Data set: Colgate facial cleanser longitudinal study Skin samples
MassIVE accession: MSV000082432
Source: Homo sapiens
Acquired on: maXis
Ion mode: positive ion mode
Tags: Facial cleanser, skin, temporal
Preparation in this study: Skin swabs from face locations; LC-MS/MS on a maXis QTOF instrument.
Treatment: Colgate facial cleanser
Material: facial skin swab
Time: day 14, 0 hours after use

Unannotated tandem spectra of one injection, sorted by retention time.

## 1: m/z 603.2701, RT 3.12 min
415.167 (100), 245.065 (28), 181.047 (19), 416.171 (18), 209.051 (16)
413.264 (14), 520.273 (14), 233.075 (13), 227.055 (13), 394.270 (13)

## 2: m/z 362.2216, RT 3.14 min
133.086 (100), 177.114 (72), 89.058 (52), 221.138 (20), 327.197 (18)
326.238 (16), 294.176 (16), 324.222 (16), 308.221 (14), 102.067 (11)

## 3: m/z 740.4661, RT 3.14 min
740.457 (100), 177.108 (28), 133.086 (17), 89.062 (12), 331.161 (10)
261.130 (9), 171.114 (9), 257.077 (9), 137.050 (8), 212.072 (8)

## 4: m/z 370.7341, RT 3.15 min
133.088 (100), 177.112 (39), 89.058 (25), 309.160 (23), 159.053 (20)
209.115 (18), 221.142 (16), 251.036 (15), 131.075 (15), 110.061 (14)

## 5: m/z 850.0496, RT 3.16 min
807.997 (100), 850.052 (35), 809.011 (24), 675.984 (9), 319.939 (7)
543.963 (6), 583.960 (6), 388.983 (5), 810.018 (5), 523.971 (5)

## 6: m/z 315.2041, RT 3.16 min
315.203 (100), 255.170 (73), 149.063 (65), 237.165 (63), 168.143 (48)
199.101 (30), 194.157 (28), 283.097 (27), 194.136 (25), 212.163 (24)

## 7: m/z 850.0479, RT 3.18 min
808.000 (100), 850.040 (28), 809.013 (16), 675.974 (13), 523.954 (8)
337.944 (7), 299.928 (7), 543.954 (7), 471.976 (6), 847.441 (5)

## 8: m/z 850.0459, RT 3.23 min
807.995 (100), 850.047 (32), 809.001 (18), 245.942 (8), 675.991 (8)
232.920 (8), 563.970 (7), 299.932 (6), 131.037 (6), 451.979 (6)

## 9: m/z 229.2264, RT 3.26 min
229.226 (100), 149.057 (43), 211.097 (35), 184.167 (25), 83.051 (19)
105.036 (18), 212.100 (16), 198.999 (15), 181.054 (14), 195.096 (11)

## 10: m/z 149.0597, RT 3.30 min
149.060 (100), 105.032 (27)

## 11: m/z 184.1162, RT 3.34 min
184.112 (100), 161.102 (32), 179.114 (28), 141.956 (23), 111.084 (18)
132.974 (18), 167.142 (17), 156.136 (17), 161.979 (16), 159.982 (12)

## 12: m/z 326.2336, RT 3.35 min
240.088 (100), 251.198 (86), 303.298 (72), 280.126 (71), 209.150 (64)
194.111 (63), 107.090 (60), 85.061 (58), 280.230 (57), 220.083 (56)

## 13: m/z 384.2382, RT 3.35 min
384.235 (100), 382.225 (16), 194.121 (10), 184.072 (9), 301.292 (9)
283.091 (8), 224.088 (8), 177.117 (7), 307.181 (7), 123.043 (7)

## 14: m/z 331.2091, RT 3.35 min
331.209 (100), 149.057 (86), 159.102 (54), 214.875 (39), 217.150 (36)
216.098 (30), 178.134 (29), 297.216 (27), 201.116 (26), 294.171 (24)

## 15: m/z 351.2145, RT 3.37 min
351.214 (100), 129.103 (12), 349.199 (10), 290.229 (8), 102.064 (7)
293.216 (7), 263.095 (7), 142.159 (7), 237.078 (7), 235.093 (6)

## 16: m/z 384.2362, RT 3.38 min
384.240 (100), 148.081 (17), 288.216 (15), 369.191 (15), 205.165 (15)
356.254 (14), 278.186 (13), 305.175 (13), 194.129 (13), 366.226 (13)

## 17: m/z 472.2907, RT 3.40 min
133.086 (100), 177.111 (81), 89.058 (33), 87.040 (23), 391.076 (17)
287.131 (17), 313.996 (14), 261.136 (14), 129.108 (13), 387.216 (13)

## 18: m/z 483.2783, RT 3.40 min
177.113 (100), 221.140 (61), 133.085 (60), 89.058 (58), 178.116 (51)
481.257 (40), 176.080 (37), 480.264 (36), 483.273 (34), 233.079 (32)

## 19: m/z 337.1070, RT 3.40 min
337.106 (100), 335.178 (50), 335.118 (26), 251.135 (16), 275.084 (16)
227.111 (14), 166.093 (14), 247.080 (14), 335.208 (14), 198.030 (13)

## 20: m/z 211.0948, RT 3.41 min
211.095 (100), 149.064 (17), 105.031 (11), 166.086 (7), 123.043 (7)
123.116 (7), 161.006 (6), 156.084 (6), 192.092 (6), 185.008 (5)

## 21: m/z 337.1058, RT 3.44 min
337.109 (100), 335.183 (76), 335.218 (20), 89.060 (14), 160.110 (14)
203.147 (14), 257.124 (14), 179.104 (13), 303.155 (12), 137.064 (11)

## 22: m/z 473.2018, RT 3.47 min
473.202 (100), 133.083 (27), 229.158 (19), 277.096 (18), 203.137 (17)
242.132 (16), 90.065 (16), 349.195 (16), 246.084 (15), 243.112 (14)

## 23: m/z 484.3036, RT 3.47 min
484.301 (100), 482.271 (25), 277.099 (25), 121.072 (23), 183.109 (21)
287.154 (20), 127.072 (20), 265.169 (20), 431.183 (19), 269.178 (19)

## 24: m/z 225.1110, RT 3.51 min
225.108 (100), 177.979 (15), 207.147 (15), 107.083 (14), 97.103 (14)
160.992 (13), 188.121 (11), 209.077 (10), 166.131 (9)

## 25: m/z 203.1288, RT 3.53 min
203.130 (100), 185.121 (19), 125.095 (13), 170.099 (12), 76.038 (6)
125.128 (4), 139.108 (4), 197.203 (2)

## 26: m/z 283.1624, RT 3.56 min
223.133 (100), 283.161 (43), 181.163 (32), 243.233 (24), 275.061 (20)
117.073 (19), 99.048 (18), 150.103 (16), 143.114 (15), 242.075 (15)

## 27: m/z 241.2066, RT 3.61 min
241.206 (100), 123.114 (66), 95.084 (63), 189.160 (35), 223.211 (34)
182.072 (31), 201.972 (28), 175.099 (21), 223.111 (21), 165.067 (19)

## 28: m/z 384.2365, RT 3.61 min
384.240 (100), 382.224 (66), 346.234 (41), 321.202 (30), 364.246 (30)
382.256 (29), 366.259 (29), 303.192 (28), 367.224 (28), 99.041 (25)

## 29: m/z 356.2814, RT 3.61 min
356.279 (100), 109.057 (20), 86.098 (19), 157.080 (19), 241.161 (19)
354.197 (18), 203.135 (17), 321.169 (17), 317.170 (16), 226.050 (15)

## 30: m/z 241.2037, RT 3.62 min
241.203 (100), 123.120 (16), 157.155 (12), 140.146 (11), 114.067 (11)
97.100 (10), 85.029 (9), 163.023 (9), 135.118 (8), 224.209 (8)

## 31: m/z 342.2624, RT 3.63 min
342.267 (100), 324.212 (37), 263.195 (26), 121.098 (24), 187.147 (19)
245.186 (19), 267.196 (18), 222.158 (16), 229.072 (15), 124.123 (15)

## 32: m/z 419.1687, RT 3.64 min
133.087 (100), 217.086 (99), 205.083 (93), 173.061 (60), 265.116 (58)
235.097 (48), 401.155 (34), 190.060 (32), 330.109 (32), 236.103 (30)

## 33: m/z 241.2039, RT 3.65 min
241.205 (100), 226.181 (22), 200.197 (20), 140.144 (20), 123.116 (19)
223.202 (17), 223.133 (16), 86.107 (14), 181.155 (14), 205.206 (13)

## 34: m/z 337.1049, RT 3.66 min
337.110 (100), 335.225 (21), 335.189 (14), 151.100 (14), 231.146 (13)
197.114 (13), 319.206 (12), 140.139 (12), 87.043 (12), 335.144 (12)

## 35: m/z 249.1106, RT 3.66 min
249.108 (100), 209.089 (9), 245.975 (7), 133.066 (6), 193.089 (6)
207.060 (6), 227.950 (5), 198.089 (5), 177.092 (3)

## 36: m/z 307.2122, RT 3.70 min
187.152 (100), 161.135 (95), 131.087 (72), 173.134 (64), 290.200 (56)
204.172 (56), 224.112 (52), 307.212 (52), 289.216 (49), 247.181 (48)

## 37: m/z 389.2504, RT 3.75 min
389.251 (100), 354.264 (14), 387.231 (11), 372.279 (10), 387.329 (8)
235.094 (8), 370.230 (8), 281.001 (8), 231.064 (8), 200.131 (7)

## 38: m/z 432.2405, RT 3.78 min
432.238 (100), 414.231 (24), 281.095 (21), 173.119 (16), 122.044 (15)
390.247 (15), 212.166 (14), 229.104 (14), 311.215 (14), 299.117 (14)

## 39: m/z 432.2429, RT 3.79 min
432.240 (100), 173.122 (21), 370.226 (18), 293.214 (17), 240.108 (16)
294.215 (14), 286.107 (13), 396.219 (13), 414.227 (13), 208.064 (13)

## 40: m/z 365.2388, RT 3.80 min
305.212 (100), 303.199 (78), 365.235 (44), 363.184 (23), 203.055 (22)
241.079 (21), 161.130 (20), 306.219 (19), 363.244 (19), 152.109 (18)

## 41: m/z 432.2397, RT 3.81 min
432.246 (100), 240.106 (35), 286.111 (24), 304.120 (21), 157.090 (17)
295.149 (16), 311.234 (15), 140.116 (15), 415.238 (15), 281.192 (14)

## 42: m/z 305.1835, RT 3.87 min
245.148 (100), 178.166 (21), 95.086 (17), 137.143 (14), 244.168 (13)
245.246 (13), 269.195 (12), 303.089 (11), 246.159 (10), 182.001 (9)

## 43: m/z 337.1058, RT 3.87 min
337.106 (100), 335.191 (30), 277.162 (22), 279.125 (19), 124.086 (19)
247.171 (17), 275.237 (17), 120.082 (14), 293.210 (13), 204.082 (12)

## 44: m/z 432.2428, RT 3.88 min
432.240 (100), 414.226 (31), 258.115 (21), 304.121 (21), 241.114 (18)
268.101 (16), 368.229 (15), 240.106 (13), 242.092 (11), 413.199 (11)

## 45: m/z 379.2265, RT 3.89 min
379.221 (100), 377.198 (43), 163.119 (21), 373.088 (20), 332.172 (19)
377.239 (19), 361.153 (18), 170.030 (17), 97.068 (16), 116.071 (15)

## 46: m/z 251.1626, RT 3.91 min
251.162 (100), 99.046 (14), 232.104 (11), 227.024 (10), 246.040 (10)
172.088 (9), 109.097 (8), 229.970 (8), 135.112 (3)

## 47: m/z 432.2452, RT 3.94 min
432.248 (100), 311.224 (48), 293.209 (46), 413.214 (35), 414.231 (34)
99.080 (20), 169.100 (19), 127.074 (16), 416.222 (16), 294.214 (15)

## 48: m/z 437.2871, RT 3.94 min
435.259 (100), 435.230 (76), 437.289 (75), 165.067 (44), 251.164 (43)
156.079 (39), 170.064 (34), 313.222 (34), 191.104 (34), 401.164 (32)

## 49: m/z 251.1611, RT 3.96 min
251.158 (100), 232.134 (29), 157.121 (23), 223.046 (23), 134.968 (21)
230.004 (21), 211.065 (17), 177.167 (14), 149.130 (12), 93.065 (9)

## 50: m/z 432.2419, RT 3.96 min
311.227 (100), 293.207 (55), 139.111 (49), 294.219 (44), 430.293 (42)
129.098 (38), 189.131 (36), 246.102 (31), 140.113 (30), 231.125 (30)

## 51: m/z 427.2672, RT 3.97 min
427.262 (100), 425.271 (42), 181.044 (35), 195.100 (34), 388.168 (28)
231.026 (27), 336.176 (26), 161.099 (26), 425.210 (25), 136.114 (24)

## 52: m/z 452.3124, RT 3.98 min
452.311 (100), 433.255 (10), 115.080 (8), 379.302 (8), 173.134 (8)
406.304 (7), 258.200 (6), 450.290 (6), 156.075 (6), 173.113 (5)

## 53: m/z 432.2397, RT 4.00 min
311.218 (100), 86.098 (62), 312.225 (60), 395.275 (42), 203.104 (31)
417.288 (31), 115.070 (30), 169.101 (30), 139.110 (29), 245.139 (27)

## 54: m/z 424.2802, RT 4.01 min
424.279 (100), 156.079 (19), 110.071 (15), 317.220 (15), 413.239 (15)
202.103 (13), 177.133 (12), 169.080 (12), 422.261 (12), 251.199 (11)

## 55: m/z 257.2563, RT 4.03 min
257.256 (100), 212.199 (38), 163.076 (12), 131.113 (7), 213.204 (6)
240.153 (5), 164.085 (5), 239.129 (5), 239.159 (4), 163.129 (4)

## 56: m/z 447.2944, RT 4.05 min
447.293 (100), 413.225 (11), 86.095 (7), 429.292 (7), 317.267 (6)
409.220 (6), 292.123 (6), 264.194 (6), 387.280 (6), 445.272 (6)

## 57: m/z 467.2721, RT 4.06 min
467.275 (100), 139.049 (16), 465.273 (12), 180.137 (9), 449.254 (9)
251.126 (7), 347.202 (7), 449.037 (6), 127.112 (6), 243.175 (6)

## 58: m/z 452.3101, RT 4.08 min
452.314 (100), 406.309 (15), 159.118 (11), 133.079 (7), 139.056 (6)
161.127 (6), 251.126 (6), 391.244 (6), 336.179 (6), 361.124 (5)

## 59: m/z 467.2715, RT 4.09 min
449.257 (100), 181.055 (39), 365.188 (38), 329.089 (38), 448.247 (34)
201.052 (33), 177.089 (31), 465.186 (31), 387.179 (30), 121.098 (29)

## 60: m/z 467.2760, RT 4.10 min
467.276 (100), 465.301 (20), 449.269 (20), 450.282 (18), 251.127 (14)
133.081 (12), 121.040 (12), 193.129 (12), 199.131 (12), 242.209 (11)

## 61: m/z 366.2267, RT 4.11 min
366.223 (100), 163.067 (13), 291.206 (12), 222.147 (11), 308.265 (11)
195.094 (10), 290.134 (10), 123.054 (9), 279.125 (9), 308.203 (9)

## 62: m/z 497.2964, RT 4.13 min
261.114 (100), 156.080 (34), 157.081 (31), 173.120 (24), 482.282 (21)
274.182 (20), 253.149 (18), 159.110 (16), 262.121 (16), 202.129 (16)

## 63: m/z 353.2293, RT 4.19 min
353.228 (100), 351.216 (11), 161.135 (4), 336.256 (3), 239.076 (2)
163.146 (2), 205.200 (2), 211.095 (2), 308.238 (2), 185.132 (2)

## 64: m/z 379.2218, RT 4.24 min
379.223 (100), 361.208 (29), 249.165 (21), 308.229 (20), 143.088 (19)
362.190 (19), 326.228 (18), 127.080 (17), 233.185 (17), 360.224 (16)

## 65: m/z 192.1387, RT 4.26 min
192.135 (100), 119.048 (29), 96.771 (3)

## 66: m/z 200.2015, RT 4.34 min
200.200 (100), 183.134 (16), 184.071 (15), 109.063 (14), 130.118 (10)
193.052 (6)

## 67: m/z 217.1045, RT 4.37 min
217.105 (100), 168.040 (35), 157.120 (34), 125.097 (23)

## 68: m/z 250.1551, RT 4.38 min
250.156 (100), 189.141 (12), 148.051 (10), 204.143 (8), 109.064 (8)
189.169 (8), 182.085 (6), 156.077 (6), 177.135 (6), 166.061 (5)

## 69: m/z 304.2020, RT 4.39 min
137.067 (100), 301.219 (99), 135.121 (96), 277.108 (90), 251.208 (86)
263.198 (69), 173.116 (61), 239.150 (54), 262.217 (48), 190.099 (45)

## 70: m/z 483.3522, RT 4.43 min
117.089 (100), 483.348 (90), 175.133 (59), 234.179 (31), 291.212 (29)
283.173 (24), 401.285 (21), 96.085 (20), 249.105 (20), 295.180 (20)

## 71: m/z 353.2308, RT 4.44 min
351.215 (100), 99.047 (67), 334.184 (60), 138.100 (50), 207.068 (46)
351.280 (45), 319.184 (41), 172.139 (36), 319.228 (36), 181.100 (35)

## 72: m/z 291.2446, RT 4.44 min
291.242 (100), 231.217 (35), 135.114 (16), 187.078 (13), 149.131 (12)
289.230 (10), 175.148 (10), 253.063 (8), 274.211 (8), 183.154 (8)

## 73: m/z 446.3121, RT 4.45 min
156.078 (100), 110.075 (27), 409.263 (21), 320.154 (17), 293.192 (16)
375.276 (14), 386.280 (13), 192.977 (12), 312.251 (12), 401.305 (12)

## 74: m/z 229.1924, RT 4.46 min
229.190 (100), 211.134 (31), 211.173 (24), 204.939 (21), 192.115 (18)
170.156 (16), 175.116 (13), 171.097 (10), 213.107 (4)

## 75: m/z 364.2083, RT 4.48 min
364.207 (100), 167.071 (28), 138.131 (19), 362.278 (17), 154.080 (14)
171.114 (13), 279.158 (11), 228.169 (11), 227.051 (9), 316.271 (8)

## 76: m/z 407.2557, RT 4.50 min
407.255 (100), 139.052 (21), 191.077 (8), 405.264 (7), 161.130 (7)
140.062 (6), 154.130 (6), 165.122 (6), 227.116 (6), 201.140 (5)

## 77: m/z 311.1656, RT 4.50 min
161.135 (100), 273.225 (89), 275.203 (86), 221.146 (82), 277.174 (78)
89.061 (76), 281.178 (76), 271.264 (71), 292.169 (69), 135.114 (60)

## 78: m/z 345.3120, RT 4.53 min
226.218 (100), 227.221 (11), 345.313 (8), 229.162 (4), 197.058 (4)
240.234 (4), 241.232 (4), 287.211 (3), 109.069 (3), 143.119 (3)

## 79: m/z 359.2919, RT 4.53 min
240.231 (100), 160.101 (16), 241.238 (15), 342.230 (10), 188.094 (9)
261.097 (9), 186.072 (9), 357.223 (8), 193.075 (7), 177.054 (6)

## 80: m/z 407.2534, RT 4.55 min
407.248 (100), 389.247 (32), 102.063 (26), 333.216 (26), 238.184 (24)
405.239 (23), 155.107 (21), 373.196 (21), 121.038 (20), 359.953 (20)

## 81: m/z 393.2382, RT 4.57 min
393.243 (100), 121.039 (34), 375.225 (24), 376.229 (23), 372.101 (14)
211.154 (13), 167.110 (13), 391.202 (13), 111.048 (11), 183.951 (11)

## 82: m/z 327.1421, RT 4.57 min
327.139 (100), 193.090 (16), 85.064 (13), 271.080 (13), 291.197 (13)
229.176 (12), 318.173 (12), 238.105 (12), 286.274 (11), 150.094 (10)

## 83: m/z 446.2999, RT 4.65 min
446.296 (100), 429.304 (18), 317.153 (14), 277.198 (13), 228.185 (12)
339.039 (11), 400.304 (11), 428.266 (10), 240.233 (10), 243.082 (10)

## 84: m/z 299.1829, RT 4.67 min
299.182 (100), 254.245 (53), 281.177 (47), 180.173 (28), 297.237 (23)
279.237 (23), 156.085 (21), 297.213 (20), 197.192 (20), 94.063 (18)

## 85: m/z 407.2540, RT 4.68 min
407.254 (100), 405.227 (13), 405.252 (13), 139.052 (13), 370.241 (12)
115.041 (10), 331.221 (8), 137.063 (7), 388.251 (7), 338.222 (7)

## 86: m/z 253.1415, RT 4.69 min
253.144 (100), 251.236 (28), 151.111 (24), 193.112 (14), 235.204 (12)
179.180 (12), 161.135 (9), 213.185 (8)

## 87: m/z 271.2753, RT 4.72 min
240.230 (100), 254.213 (58), 206.893 (51), 230.220 (49), 181.109 (48)
207.169 (42), 209.203 (41), 237.227 (37), 248.007 (35), 252.242 (23)

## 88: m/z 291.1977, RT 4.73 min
273.190 (100), 291.202 (41), 274.191 (9), 289.294 (7), 227.187 (5)
122.031 (5), 161.134 (5), 199.196 (5), 109.099 (4), 161.096 (4)

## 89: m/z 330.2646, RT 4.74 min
330.269 (100), 313.252 (20), 189.111 (19), 149.059 (16), 314.267 (16)
328.276 (15), 197.128 (14), 153.089 (13), 112.073 (13), 277.220 (12)

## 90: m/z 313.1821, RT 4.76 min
313.184 (100), 295.236 (21), 270.236 (10), 271.268 (9), 111.080 (9)
149.062 (8), 272.261 (8), 190.137 (8), 251.110 (8), 241.189 (7)

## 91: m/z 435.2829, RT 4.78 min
435.287 (100), 139.050 (24), 433.264 (19), 350.225 (9), 183.100 (8)
126.091 (7), 417.250 (7), 110.073 (7), 363.061 (7), 147.114 (6)

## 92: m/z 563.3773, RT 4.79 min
563.369 (100), 561.331 (18), 89.057 (11), 177.106 (11), 561.408 (11)
292.171 (10), 157.056 (9), 215.137 (8), 210.116 (8), 405.226 (8)

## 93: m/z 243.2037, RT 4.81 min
243.204 (100), 156.184 (27), 225.201 (19), 97.060 (12), 165.166 (12)
226.198 (12), 191.159 (10), 182.156 (10), 199.179 (10), 226.079 (9)

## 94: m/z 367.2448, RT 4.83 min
367.241 (100), 365.151 (15), 264.238 (15), 95.085 (12), 102.129 (11)
163.109 (10), 279.155 (9), 236.171 (9), 281.184 (8), 315.184 (8)

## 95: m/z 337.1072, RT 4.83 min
337.102 (100), 335.229 (38), 158.078 (15), 198.990 (14), 109.103 (14)
315.167 (12), 183.138 (10), 139.050 (10), 241.190 (10), 296.252 (10)

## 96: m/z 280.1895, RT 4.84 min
280.188 (100), 250.247 (40), 219.182 (37), 188.156 (35), 233.135 (31)
193.091 (30), 223.168 (27), 240.142 (27), 168.054 (25), 278.197 (25)

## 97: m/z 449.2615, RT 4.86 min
431.245 (100), 291.016 (58), 227.087 (54), 447.258 (52), 327.247 (46)
431.185 (46), 333.173 (45), 235.134 (44), 393.252 (43), 277.164 (42)

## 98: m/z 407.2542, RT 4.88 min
407.252 (100), 389.241 (31), 121.039 (18), 390.248 (5), 391.248 (3)
269.111 (3), 215.178 (2), 313.253 (2), 379.220 (2), 174.131 (2)

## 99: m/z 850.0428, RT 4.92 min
808.000 (100), 850.050 (41), 809.007 (16), 675.987 (13), 563.974 (10)
338.270 (10), 245.934 (9), 316.283 (8), 319.933 (7), 291.951 (6)

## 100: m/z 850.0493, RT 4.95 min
808.001 (100), 850.042 (30), 675.981 (11), 808.995 (9), 319.933 (9)
359.948 (8), 563.977 (7), 695.978 (7), 175.997 (6), 451.957 (5)
